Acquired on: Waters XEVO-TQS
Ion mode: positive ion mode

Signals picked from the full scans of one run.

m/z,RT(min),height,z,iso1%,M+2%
396.675,13.60,1.7e7,-,-,-
371.511,13.62,5.0e7,-,-,-
370.871,13.62,4.8e7,-,-,-
297.171,13.62,3.9e7,-,-,-
832.161,13.62,3.2e7,-,-,-
832.224,13.62,3.2e7,-,-,-
832.288,13.62,3.1e7,-,-,-
832.096,13.62,2.9e7,-,-,-
832.032,13.62,2.8e7,-,-,-
833.185,13.62,2.6e7,-,-,-
832.993,13.62,2.6e7,-,-,-
834.209,13.62,2.5e7,-,-,-
833.825,13.62,2.4e7,-,-,-
832.801,13.62,2.2e7,-,-,-
834.081,13.62,2.2e7,-,-,-
832.609,13.62,2.2e7,-,-,-
834.145,13.62,2.2e7,-,-,-
833.377,13.62,2.1e7,-,-,-
832.481,13.62,2.1e7,-,-,-
832.673,13.62,1.9e7,-,-,-
834.401,13.62,1.8e7,-,-,-
630.110,13.62,1.8e7,-,-,-
171.213,13.62,1.8e7,-,-,-
95.004,13.62,1.8e7,-,-,-
372.280,13.62,1.7e7,-,-,-
372.408,13.62,1.6e7,-,-,-
832.353,13.63,2.7e7,-,-,-
833.121,13.63,2.6e7,-,-,-
832.417,13.63,2.6e7,-,-,-
833.889,13.63,2.5e7,-,-,-
831.840,13.63,2.4e7,-,-,-
833.313,13.63,2.2e7,-,-,-
831.776,13.63,2.1e7,-,-,-
832.737,13.63,2.0e7,-,-,-
171.085,13.63,1.8e7,-,-,-
833.505,13.63,1.8e7,-,-,-
833.633,13.63,1.7e7,-,-,-
171.149,13.63,1.7e7,-,-,-
241.014,13.63,1.6e7,-,-,-
833.569,13.63,1.6e7,-,-,-
370.999,13.65,5.4e7,-,-,-
833.057,13.65,2.9e7,-,-,-
686.065,13.65,2.6e7,-,-,-
349.293,13.65,1.7e7,-,-,-
96.989,13.65,1.5e7,-,-,-
371.575,13.67,4.4e7,-,-,-
371.703,13.67,2.9e7,-,-,-
301.077,13.67,1.8e7,-,-,-
121.070,13.67,1.7e7,-,-,-
665.258,13.67,1.7e7,-,-,-
83.092,13.67,1.6e7,-,-,-
371.063,13.68,6.0e7,-,-,-
663.786,13.68,5.8e7,-,-,-
371.383,13.68,5.7e7,-,-,-
664.234,13.68,5.5e7,-,-,-
662.890,13.68,5.1e7,-,-,-
664.554,13.68,4.6e7,-,-,-
370.807,13.68,4.5e7,-,-,-
664.682,13.68,4.0e7,-,-,-
664.746,13.68,3.2e7,-,-,-
662.826,13.68,2.3e7,-,-,-
665.002,13.68,2.0e7,-,-,-
88.856,13.68,1.9e7,-,-,-
665.130,13.68,1.9e7,-,-,-
371.895,13.68,1.6e7,-,-,-
371.959,13.68,1.6e7,-,-,-
372.023,13.68,1.5e7,-,-,-
349.101,13.68,1.5e7,-,-,-
371.447,13.70,5.9e7,-,-,-
664.042,13.70,5.8e7,-,-,-
664.170,13.70,5.7e7,-,-,-
663.978,13.70,5.6e7,-,-,-
664.426,13.70,5.1e7,-,-,-
664.298,13.70,4.9e7,-,-,-
664.490,13.70,4.7e7,-,-,-
664.362,13.70,4.7e7,-,-,-
685.233,13.70,4.6e7,-,-,-
685.169,13.70,4.4e7,-,-,-
685.425,13.70,4.2e7,-,-,-
685.041,13.70,4.1e7,-,-,-
685.553,13.70,3.9e7,-,-,-
685.617,13.70,3.5e7,-,-,-
685.681,13.70,3.4e7,-,-,-
684.913,13.70,2.7e7,-,-,-
685.745,13.70,2.6e7,-,-,-
686.001,13.70,2.4e7,-,-,-
686.258,13.70,2.4e7,-,-,-
664.938,13.70,2.4e7,-,-,-
664.874,13.70,2.4e7,-,-,-
684.849,13.70,2.1e7,-,-,-
665.066,13.70,2.1e7,-,-,-
442.455,13.70,1.9e7,-,-,-
686.514,13.70,1.9e7,-,-,-
241.334,13.70,1.6e7,-,-,-
664.106,13.72,5.9e7,-,-,-
663.850,13.72,5.4e7,-,-,-
685.361,13.72,5.1e7,-,-,-
685.489,13.72,4.6e7,-,-,-
664.618,13.72,4.6e7,-,-,-
685.105,13.72,3.8e7,-,-,-
684.977,13.72,3.3e7,-,-,-
685.809,13.72,2.7e7,-,-,-
686.193,13.72,2.7e7,-,-,-
664.810,13.72,2.5e7,-,-,-
685.873,13.72,2.5e7,-,-,-
685.937,13.72,2.5e7,-,-,-
686.321,13.72,2.4e7,-,-,-
686.129,13.72,2.4e7,-,-,-
686.385,13.72,2.3e7,-,-,-
630.302,13.72,2.2e7,-,-,-
371.767,13.72,2.1e7,-,-,-
686.450,13.72,1.9e7,-,-,-
686.642,13.72,1.9e7,-,-,-
686.578,13.72,1.7e7,-,-,-
271.302,13.72,1.7e7,-,-,-
686.706,13.72,1.7e7,-,-,-
271.110,13.72,1.7e7,-,-,-
685.297,13.73,4.4e7,-,-,-
277.001,13.73,2.3e7,-,-,-
665.194,13.73,1.7e7,-,-,-
371.831,13.75,1.8e7,-,-,-
70.923,13.75,1.7e7,-,-,-
241.270,13.75,1.6e7,-,-,-
240.693,13.77,1.6e7,-,-,-
425.039,13.77,1.5e7,-,-,-
367.029,13.78,1.6e7,-,-,-
202.848,13.80,2.3e7,-,-,-
366.965,13.80,1.7e7,-,-,-
80.850,13.80,1.7e7,-,-,-
415.243,13.80,1.6e7,-,-,-
630.046,13.80,1.6e7,-,-,-
95.068,13.80,1.5e7,-,-,-
578.316,13.82,2.4e7,-,-,-
578.188,13.82,2.4e7,-,-,-
202.976,13.82,2.3e7,-,-,-
214.247,13.82,2.3e7,-,-,-
577.932,13.82,2.0e7,-,-,-
271.174,13.82,1.8e7,-,-,-
337.191,13.82,1.7e7,-,-,-
270.982,13.82,1.6e7,-,-,-
240.950,13.82,1.6e7,-,-,-
415.179,13.82,1.5e7,-,-,-
94.876,13.82,1.4e7,-,-,-
578.060,13.84,2.3e7,-,-,-
203.296,13.84,2.2e7,-,-,-
423.246,13.84,2.1e7,-,-,-
578.636,13.84,2.0e7,-,-,-
422.926,13.84,1.8e7,-,-,-
577.868,13.84,1.7e7,-,-,-
182.164,13.84,1.6e7,-,-,-
301.013,13.84,1.6e7,-,-,-
392.833,13.84,1.6e7,-,-,-
202.656,13.84,1.5e7,-,-,-
578.124,13.85,2.5e7,-,-,-
578.444,13.85,2.5e7,-,-,-
578.508,13.85,2.4e7,-,-,-
578.572,13.85,2.0e7,-,-,-
423.310,13.85,2.0e7,-,-,-
241.142,13.85,1.8e7,-,-,-
82.836,13.85,1.7e7,-,-,-
80.722,13.85,1.7e7,-,-,-
97.053,13.85,1.6e7,-,-,-
578.252,13.87,2.3e7,-,-,-
630.366,13.87,2.2e7,-,-,-
577.996,13.87,2.1e7,-,-,-
337.127,13.87,1.7e7,-,-,-
241.078,13.87,1.7e7,-,-,-
277.513,13.89,1.6e7,-,-,-
578.380,13.90,2.6e7,-,-,-
442.134,13.90,2.1e7,-,-,-
442.390,13.90,2.0e7,-,-,-
81.107,13.92,1.8e7,-,-,-
366.517,13.94,2.0e7,-,-,-
82.964,13.95,1.8e7,-,-,-
132.725,13.95,1.8e7,-,-,-
408.968,13.95,1.7e7,-,-,-
409.160,13.97,2.2e7,-,-,-
409.032,13.97,2.0e7,-,-,-
680.688,13.99,2.2e7,-,-,-
409.096,13.99,2.1e7,-,-,-
408.904,13.99,1.9e7,-,-,-
408.840,13.99,1.8e7,-,-,-
459.550,14.00,4.0e7,-,-,-
317.854,14.00,2.0e7,-,-,-
145.149,14.02,6.0e7,-,-,-
144.701,14.02,5.1e7,-,-,-
317.598,14.02,4.8e7,-,-,-
89.048,14.02,4.7e7,-,-,-
89.176,14.02,4.5e7,-,-,-
88.856,14.02,4.5e7,-,-,-
217.256,14.02,4.2e7,-,-,-
255.037,14.02,4.0e7,-,-,-
88.728,14.02,3.9e7,-,-,-
216.936,14.02,3.9e7,-,-,-
254.845,14.02,3.8e7,-,-,-
255.101,14.02,3.7e7,-,-,-
216.808,14.02,3.7e7,-,-,-
217.384,14.02,3.6e7,-,-,-
255.357,14.02,3.4e7,-,-,-
273.159,14.02,3.3e7,-,-,-
